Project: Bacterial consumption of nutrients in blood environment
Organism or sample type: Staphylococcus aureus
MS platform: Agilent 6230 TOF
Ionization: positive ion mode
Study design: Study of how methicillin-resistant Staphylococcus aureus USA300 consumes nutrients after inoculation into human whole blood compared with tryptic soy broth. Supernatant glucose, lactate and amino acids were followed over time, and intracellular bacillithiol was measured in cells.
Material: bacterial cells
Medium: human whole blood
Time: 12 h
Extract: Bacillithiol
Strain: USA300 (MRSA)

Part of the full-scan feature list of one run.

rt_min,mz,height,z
6.24,65.019,5.0e4,-
6.27,154.060,3.0e5,-
6.27,542.326,5.4e4,1
6.27,195.088,5.2e4,1
6.29,132.077,5.3e5,1
6.29,105.104,1.9e5,-
6.29,226.108,7.6e4,-
6.32,518.326,3.1e5,1
6.32,116.071,1.1e5,-
6.32,586.312,9.4e4,1
6.39,205.130,9.9e4,-
6.41,534.300,7.3e4,1
6.42,170.035,1.1e5,1
6.44,242.930,8.3e4,-
6.46,242.084,6.5e4,1
6.77,701.497,3.1e5,1
6.89,176.133,5.7e4,1
6.91,174.942,6.6e4,-
7.06,163.088,7.6e4,-
7.06,163.113,5.0e4,-
7.07,116.072,1.6e5,-
7.07,258.905,7.5e4,1
7.12,717.471,6.2e5,1
7.22,268.058,5.8e4,-
7.29,60.077,5.5e4,-
7.34,190.917,9.3e4,-
7.39,188.133,6.6e4,-
7.41,163.088,7.1e4,-
7.49,164.996,6.0e4,-
7.66,106.952,2.2e5,-
7.66,147.980,1.3e5,1
7.76,204.129,1.0e6,1
7.76,200.074,4.1e5,1
7.76,242.085,8.5e4,1
7.79,163.108,9.3e4,1
7.81,162.117,8.9e5,-
7.84,163.105,8.9e4,-
7.94,141.117,6.2e4,1
8.11,140.072,1.3e5,1
8.12,274.880,6.8e4,-
